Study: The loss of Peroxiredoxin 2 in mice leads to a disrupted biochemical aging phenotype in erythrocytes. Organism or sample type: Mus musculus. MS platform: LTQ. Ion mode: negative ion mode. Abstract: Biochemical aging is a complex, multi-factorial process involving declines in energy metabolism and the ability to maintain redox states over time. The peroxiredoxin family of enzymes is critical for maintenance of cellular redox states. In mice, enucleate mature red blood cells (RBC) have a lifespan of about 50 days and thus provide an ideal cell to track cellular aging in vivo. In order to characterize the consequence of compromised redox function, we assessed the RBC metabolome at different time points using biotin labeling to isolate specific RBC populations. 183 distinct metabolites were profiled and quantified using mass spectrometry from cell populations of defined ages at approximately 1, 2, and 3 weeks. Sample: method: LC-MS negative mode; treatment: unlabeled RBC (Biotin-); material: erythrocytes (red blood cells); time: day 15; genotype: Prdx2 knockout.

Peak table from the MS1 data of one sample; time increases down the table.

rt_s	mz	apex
4	316.7	1.6e3
10	363.8	1.9e3
11	156.2	1.5e3
12	222.4	1.7e3
12	282.5	1.6e3
16	120.3	2.8e3
16	222.9	2.1e3
19	295.0	1.4e3
22	251.0	1.6e3
25	330.8	1.6e3
26	222.6	2.5e3
27	316.5	1.4e3
28	156.5	3.0e3
29	120.3	3.8e3
30	195.0	5.2e3
32	342.8	3.0e3
32	552.9	2.4e3
33	590.2	1.5e3
33	369.0	1.5e3
33	796.4	3.7e3
33	309.1	2.2e3
33	324.9	1.9e3
33	604.7	1.9e3
33	287.0	1.9e3
33	805.2	1.5e3
33	573.1	1.4e3
33	169.1	8.5e3
33	426.1	3.8e3
34	450.9	9.1e3
34	285.0	3.5e3
34	154.2	2.8e3
34	456.7	2.7e3
34	422.1	2.4e3
34	235.1	1.4e3
34	464.0	6.5e3
34	522.0	4.4e3
34	275.0	3.7e3
34	212.4	3.4e3
34	377.0	3.2e3
34	371.0	3.0e3
34	376.2	1.3e3
35	261.0	3.7e3
35	579.1	2.1e3
35	558.4	4.2e3
35	561.6	1.7e3
36	460.5	1.1e4
36	176.6	9.4e3
36	424.8	4.7e3
36	585.0	3.8e3
36	232.1	3.0e3
36	782.0	2.7e3
36	446.8	2.4e3
36	512.7	2.0e3
36	554.9	1.6e3
36	656.4	1.3e3
36	103.1	1.3e4
36	259.1	1.0e4
36	451.7	1.0e4
36	338.1	8.3e3
36	366.8	8.1e3
36	402.7	7.8e3
36	552.6	6.0e3
36	500.6	5.9e3
36	539.6	4.8e3
36	435.8	4.6e3
36	333.6	4.2e3
36	778.3	4.1e3
36	745.6	3.8e3
36	693.2	3.2e3
36	679.7	3.1e3
36	193.0	2.7e3
36	631.6	2.3e3
36	380.0	2.3e3
36	406.3	1.7e3
36	740.4	1.5e3
36	503.6	1.5e3
36	674.2	1.4e3
36	872.6	1.4e3
36	536.9	1.4e3
36	417.0	1.4e3
36	643.8	1.3e3
37	603.6	1.3e4
37	269.1	1.0e4
37	252.5	9.8e3
37	680.6	8.7e3
37	683.8	7.6e3
37	701.6	6.9e3
37	454.7	5.7e3
37	549.7	4.4e3
37	742.0	4.0e3
37	647.6	3.6e3
37	650.5	3.6e3
37	529.8	2.5e3
37	498.9	2.3e3
37	676.7	1.5e3
37	364.2	4.0e3
37	799.3	3.3e3
37	548.9	2.4e3
37	782.4	2.1e3
37	536.5	2.0e3
37	662.5	8.9e3
37	370.6	3.6e3
37	501.0	3.3e3
37	839.8	3.0e3
37	334.0	2.5e3
37	531.5	2.1e3
37	420.9	1.8e3
37	630.6	1.7e3
37	280.1	1.7e3
37	906.8	1.6e3
37	714.2	1.6e3
37	665.2	1.5e3
38	904.7	1.3e4
38	322.2	3.9e3
38	757.8	3.8e3
38	210.1	3.0e3
38	809.9	2.9e3
38	180.2	2.7e3
38	858.2	2.4e3
38	659.9	2.2e3
38	403.8	2.0e3
38	832.3	2.0e3
38	560.8	1.6e3
38	645.9	1.5e3
38	444.9	1.1e4
38	327.0	5.8e3
38	323.1	5.5e3
38	245.0	4.7e3
38	174.2	3.7e3
38	246.1	3.5e3
38	202.1	3.4e3
38	315.9	3.0e3
38	336.0	2.5e3
38	557.6	2.1e3
38	321.2	1.6e3
39	131.2	9.9e3
39	365.0	9.1e3
39	382.9	8.5e3
39	291.2	6.5e3
39	408.1	4.1e3
39	351.1	2.2e3
39	648.8	2.0e3
39	296.0	2.0e3
39	287.1	1.7e3
39	165.1	1.5e4
39	357.1	1.2e4
39	170.0	1.1e4
39	159.1	9.9e3
39	148.0	9.3e3
39	176.1	8.0e3
39	489.8	7.4e3
39	300.9	7.2e3
39	253.8	4.1e3
39	837.8	2.5e3
39	234.1	1.9e3
39	304.0	1.1e4
39	409.5	1.1e4
39	380.8	8.2e3
39	488.8	7.7e3
39	379.8	6.7e3
39	256.0	4.7e3
39	274.1	3.2e3
39	114.1	3.0e3
39	128.1	3.0e3
39	552.1	2.0e3
40	140.2	1.5e4
40	517.4	1.3e4
40	217.0	1.5e4
40	204.9	1.5e4
40	176.9	1.4e4
41	730.9	1.5e4
41	414.8	1.4e4
41	236.8	1.4e4
41	622.6	1.4e4
41	586.8	1.3e4
41	418.3	1.1e4
41	104.2	1.0e4
41	436.6	9.6e3
41	394.6	8.9e3
41	242.9	7.8e3
41	664.7	1.6e4
41	673.4	1.6e4
41	416.8	1.6e4
41	497.5	1.6e4
41	564.7	1.6e4
41	705.4	1.5e4
41	330.0	1.5e4
41	449.8	1.5e4
41	714.9	1.5e4
41	602.9	1.5e4
41	836.4	1.5e4
41	781.4	1.4e4
41	642.5	1.4e4
41	722.9	1.4e4
41	288.8	1.4e4
41	740.0	1.4e4
41	822.2	1.4e4
41	734.3	1.4e4
41	924.1	1.4e4
41	312.7	1.4e4
41	433.9	1.4e4
41	580.6	1.3e4
41	736.1	1.3e4
41	400.7	1.3e4
41	441.9	1.2e4
41	479.6	1.1e4
41	624.7	1.1e4
41	390.8	1.0e4
41	643.3	1.0e4
42	527.8	1.6e4
42	511.8	1.6e4
42	284.7	1.6e4
42	445.6	1.6e4
42	483.6	1.6e4
42	598.5	1.6e4
42	599.7	1.6e4
42	470.7	1.6e4
42	726.4	1.5e4
42	657.7	1.5e4
42	827.6	1.5e4
42	423.7	1.5e4
42	617.9	1.5e4
42	606.3	1.4e4
42	782.0	1.4e4
42	663.7	1.4e4
42	846.0	1.4e4
42	766.2	1.4e4
42	869.8	1.3e4
42	572.8	1.3e4
42	425.0	1.3e4
42	767.3	1.3e4
42	526.9	1.2e4
42	730.3	1.1e4
42	774.2	1.1e4
42	573.8	1.1e4
42	543.5	1.1e4
42	716.4	1.1e4
42	764.4	1.0e4
42	317.8	9.7e3
42	886.1	7.7e3
42	116.2	6.4e3
42	475.6	1.6e4
42	710.6	1.6e4
42	757.9	1.6e4
42	628.8	1.6e4
42	529.6	1.6e4
42	696.6	1.6e4
42	732.3	1.5e4
42	621.8	1.5e4
42	771.2	1.5e4
42	723.4	1.5e4
42	775.5	1.4e4
42	579.2	1.4e4
42	809.3	1.4e4
42	881.8	1.3e4
42	353.1	1.3e4
42	936.7	1.2e4
42	545.5	1.2e4
42	851.9	1.2e4
42	175.0	1.2e4
42	452.3	1.2e4
42	838.7	1.2e4
42	877.2	1.1e4
42	872.7	1.0e4
42	621.1	1.6e4
42	894.3	1.6e4
42	432.9	1.6e4
42	756.7	1.6e4
42	944.4	1.6e4
42	531.7	1.5e4
42	758.4	1.5e4
42	611.7	1.4e4
42	748.6	1.4e4
42	857.0	1.4e4
42	699.6	1.4e4
42	586.2	1.4e4
42	772.0	1.3e4
42	617.0	1.3e4
42	778.2	1.3e4
42	225.2	1.3e4
42	681.0	1.2e4
42	595.5	1.2e4
42	880.6	1.2e4
42	437.8	1.1e4
42	698.6	1.1e4
42	823.1	1.1e4
42	855.7	1.1e4
42	257.0	1.0e4
42	394.1	1.0e4
42	858.8	1.0e4
42	884.7	9.1e3
42	750.6	9.0e3
42	347.7	8.1e3
42	924.8	7.7e3
43	509.6	1.6e4
43	331.8	1.6e4
43	763.0	1.6e4
43	593.0	1.6e4
43	785.4	1.4e4
43	681.7	1.4e4
43	653.7	1.3e4
43	576.6	1.3e4
43	839.8	1.3e4
43	819.3	1.2e4
43	446.8	1.2e4
43	477.6	1.2e4
43	844.2	1.2e4
43	588.0	1.1e4
43	856.6	1.1e4
43	910.2	1.0e4
43	917.7	1.0e4
43	513.8	1.0e4
43	166.2	9.1e3
43	932.0	8.6e3
43	430.1	8.3e3
43	147.1	1.5e4
43	676.0	1.5e4
43	753.3	1.5e4
43	780.4	1.4e4
43	759.8	1.4e4
43	619.1	1.4e4
43	486.8	1.3e4
43	381.9	1.3e4
43	413.9	1.3e4
43	515.8	1.2e4
43	793.4	1.2e4
43	851.1	1.1e4
43	868.1	1.1e4
43	718.9	1.1e4
43	706.7	1.1e4
43	942.1	1.1e4
43	808.6	1.1e4
43	136.1	1.0e4
43	460.8	9.5e3
43	489.7	8.9e3
43	108.1	8.7e3
43	539.0	7.5e3
43	647.2	6.7e3
43	467.2	6.4e3
44	720.7	1.5e4
44	455.9	1.3e4
44	590.7	1.2e4
44	460.2	1.2e4
44	518.9	1.2e4
44	547.0	1.1e4
44	545.0	1.0e4
44	876.1	1.0e4
44	481.8	9.8e3
44	548.0	1.3e4
44	552.6	1.2e4
44	361.9	9.9e3
44	261.9	9.7e3
44	155.1	8.2e3
44	431.0	6.7e3
44	234.8	6.6e3
44	452.8	6.5e3
44	858.0	6.1e3
44	530.8	1.3e4
44	443.7	1.1e4
44	514.9	8.7e3
44	532.2	6.8e3
45	162.1	1.3e4
45	397.9	6.5e3
45	429.7	5.6e3
45	200.5	4.7e3
45	181.1	3.8e3
45	343.6	1.3e4
45	273.0	9.2e3
45	256.4	9.0e3
45	357.0	8.2e3
45	436.9	4.2e3
45	195.1	3.8e3
45	440.5	2.2e3
46	154.1	1.4e4
46	393.1	9.9e3
46	220.1	7.2e3
46	321.1	5.4e3
46	211.1	4.8e3
46	332.0	4.8e3
46	304.2	4.5e3
46	216.2	3.2e3
46	243.0	2.9e3
46	478.0	2.3e3
46	634.8	1.8e3
46	339.4	1.8e3
46	480.0	8.6e3
46	653.1	5.4e3
46	140.2	5.0e3
46	176.1	3.6e3
46	557.9	3.3e3
47	225.2	1.1e4
47	384.1	9.4e3
47	409.1	9.1e3
47	368.1	8.7e3
47	164.1	6.9e3
47	519.9	6.1e3
47	377.2	6.0e3
47	391.2	5.9e3
47	693.1	5.7e3
47	401.1	5.0e3
